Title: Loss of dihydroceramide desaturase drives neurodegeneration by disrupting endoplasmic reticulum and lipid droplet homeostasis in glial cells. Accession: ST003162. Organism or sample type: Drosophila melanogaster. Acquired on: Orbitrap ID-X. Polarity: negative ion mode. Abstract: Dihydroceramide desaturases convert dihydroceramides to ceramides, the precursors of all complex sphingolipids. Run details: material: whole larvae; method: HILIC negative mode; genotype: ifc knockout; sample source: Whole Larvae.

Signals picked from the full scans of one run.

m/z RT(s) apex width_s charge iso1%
83.025 293 6.6e4 7 1 4
114.936 293 2.6e4 4 - -
128.035 294 1.6e5 8 - -
178.051 294 1.2e5 7 - -
119.025 294 3.4e4 24 1 9
102.056 294 3.1e4 18 - -
90.010 294 3.0e4 26 - -
214.072 294 1.6e4 14 - -
76.970 295 7.0e4 2 - -
161.045 295 5.9e4 4 - -
141.021 295 2.4e4 2 - -
177.040 295 1.4e4 13 - -
168.078 295 6.3e4 12 - -
245.078 295 4.9e4 8 1 9
97.041 295 3.9e4 20 - -
157.052 295 2.1e4 4 - -
166.054 296 7.0e4 10 - -
112.052 296 6.3e4 11 - -
91.030 296 4.2e4 3 - -
114.020 296 1.4e4 4 - -
128.035 296 1.6e5 3 - -
91.022 296 1.1e5 5 - -
119.050 296 1.8e4 2 - -
154.947 297 1.2e4 8 - -
175.025 297 1.8e5 1 - -
95.980 297 4.5e4 10 - -
119.025 297 3.1e4 36 - -
114.936 297 2.3e4 3 - -
161.046 298 1.6e5 3 - -
76.970 298 7.4e4 3 - -
116.072 299 1.9e5 3 - -
96.977 299 2.8e4 13 - -
128.035 299 1.6e5 2 - -
180.061 299 1.2e5 4 - -
463.160 299 2.2e4 5 1 18
91.030 300 4.3e4 9 - -
180.058 300 2.8e4 2 - -
136.052 300 1.2e4 29 - -
116.072 300 1.7e5 2 - -
88.040 300 9.4e4 2 - -
74.025 300 3.6e4 18 - -
113.036 300 2.8e4 56 - -
174.077 300 2.0e4 7 - -
401.157 300 1.5e4 8 - -
91.022 301 1.1e5 5 - -
88.040 301 1.0e5 5 - -
145.051 301 2.0e4 12 - -
229.083 301 1.5e4 11 - -
354.031 301 1.3e4 7 - -
237.125 301 1.3e4 3 - -
179.054 301 1.3e4 19 - -
405.162 301 1.2e4 3 - -
76.970 302 9.9e4 12 - -
202.086 302 1.7e4 3 - -
169.098 302 1.6e4 9 - -
132.020 302 1.5e4 19 - -
206.067 302 1.5e4 10 - -
99.020 302 7.5e4 26 - -
112.052 302 7.2e4 14 - -
134.061 302 5.6e4 5 - -
173.489 302 3.5e4 7 - -
391.155 302 3.2e4 10 - -
154.947 302 2.2e4 22 - -
323.098 302 2.0e4 14 - -
196.054 302 1.9e4 10 - -
241.012 302 1.7e4 9 - -
94.038 302 1.7e4 8 - -
162.049 302 1.5e4 10 - -
208.062 302 1.4e4 7 - -
188.035 302 1.3e4 7 - -
504.174 302 1.3e4 6 - -
361.140 303 1.5e5 6 - -
383.123 303 1.3e5 10 1 25
206.046 303 3.5e4 8 - -
114.057 303 3.5e4 4 - -
136.077 303 3.0e4 8 - -
194.082 303 2.0e4 6 - -
522.185 303 1.9e4 5 - -
346.055 303 1.8e4 8 - -
216.043 303 1.4e4 4 - -
172.063 303 1.2e4 41 - -
130.041 303 1.2e4 8 - -
178.051 303 1.5e5 14 - -
173.488 303 4.5e4 8 - -
360.130 303 2.6e4 9 - -
399.097 303 1.2e4 9 - -
162.056 303 1.2e5 8 1 12
523.251 303 2.9e4 7 - -
157.052 303 1.6e4 4 - -
223.073 304 8.3e4 7 - -
362.145 304 7.5e4 10 - -
107.050 304 4.6e4 9 - -
202.072 304 4.2e4 2 - -
112.986 304 3.1e4 27 - -
202.069 304 1.5e4 6 - -
214.072 304 1.2e4 3 - -
181.064 304 1.2e5 8 1 11
267.074 304 2.2e4 2 - -
281.249 304 2.2e4 4 - -
243.099 304 1.3e4 5 - -
116.072 305 1.3e5 3 - -
101.024 305 8.5e4 7 - -
97.041 305 3.7e4 4 - -
204.034 305 1.9e4 8 - -
157.052 305 1.7e4 2 - -
91.022 306 1.1e5 5 - -
522.248 306 1.0e5 7 - -
180.076 306 3.1e4 4 - -
222.098 306 2.8e4 10 - -
245.034 306 1.9e4 5 - -
165.042 306 1.9e4 8 - -
250.094 306 1.4e4 18 - -
299.077 306 1.4e4 12 - -
363.148 306 1.3e4 8 - -
180.071 306 1.7e5 4 - -
202.049 306 1.6e5 16 1 6
130.087 306 1.4e5 4 - -
187.109 306 4.2e4 8 - -
148.040 306 2.8e4 50 - -
320.092 306 2.2e4 9 - -
137.024 307 1.0e5 6 1 7
182.074 307 8.0e4 2 - -
141.021 307 2.7e4 13 - -
166.035 307 1.5e4 7 - -
132.067 307 1.4e4 12 - -
480.153 307 1.3e4 6 1 44
146.082 307 1.5e5 5 1 7
88.041 308 9.1e4 3 - -
157.052 308 1.8e4 3 - -
160.062 308 1.7e4 10 - -
99.020 308 6.3e4 2 - -
97.041 308 4.2e4 4 - -
95.980 308 4.2e4 4 - -
91.030 308 3.7e4 4 - -
122.878 309 3.3e4 10 - -
188.068 309 1.9e4 7 - -
384.127 309 1.2e4 2 - -
350.048 310 8.9e4 9 1 12
83.025 310 6.5e4 7 - -
74.025 310 3.4e4 7 - -
296.942 310 2.8e4 12 - -
302.136 310 2.7e4 8 - -
203.067 310 1.9e4 8 - -
225.017 310 1.4e4 10 - -
107.050 311 1.5e4 9 - -
130.087 311 1.3e5 14 - -
76.970 311 6.6e4 3 - -
181.068 311 3.1e4 2 - -
119.050 312 1.1e5 4 - -
371.135 312 3.0e4 3 - -
157.052 312 2.1e4 5 - -
114.936 312 1.8e4 3 - -
363.022 312 1.4e4 8 - -
217.049 312 1.3e4 14 - -
217.119 312 3.4e4 8 1 10
293.099 312 1.7e4 9 - -
288.120 312 1.4e4 8 - -
163.061 312 1.3e4 10 - -
97.041 313 4.4e4 5 - -
141.021 313 2.9e4 7 - -
371.137 313 2.6e4 8 - -
93.001 313 2.3e4 16 - -
112.052 314 6.4e4 4 - -
83.025 314 5.6e4 6 - -
102.056 314 3.5e4 5 - -
98.025 315 3.4e4 7 - -
99.020 315 6.9e4 11 - -
161.046 315 4.8e4 2 - -
97.041 315 4.8e4 4 - -
114.936 315 2.2e4 6 - -
172.958 315 1.7e4 28 - -
253.093 315 1.6e4 9 - -
187.042 315 1.4e4 3 - -
245.114 315 1.3e4 9 - -
113.024 316 6.3e4 3 - -
157.052 316 2.1e4 9 - -
435.173 316 1.2e4 9 1 21
166.054 316 6.9e4 25 - -
147.030 316 6.8e4 14 1 6
96.977 316 3.1e4 43 - -
91.022 317 1.2e5 12 - -
309.109 317 8.8e4 8 1 14
95.980 317 4.3e4 9 - -
91.030 317 4.0e4 5 - -
100.986 317 1.3e4 10 - -
141.031 317 1.6e4 16 - -
98.025 318 3.0e4 3 1 8
126.003 318 2.7e4 2 - -
125.024 318 1.5e4 4 - -
159.031 318 1.2e4 23 - -
211.001 318 1.2e4 9 - -
368.124 318 1.2e4 6 - -
131.035 319 7.8e4 3 - -
369.121 319 4.7e4 7 1 15
97.041 319 3.8e4 2 - -
90.010 319 2.6e4 21 - -
114.936 319 2.4e4 4 - -
239.077 319 8.3e4 13 1 10
126.003 319 6.5e4 2 - -
242.052 319 2.9e4 21 - -
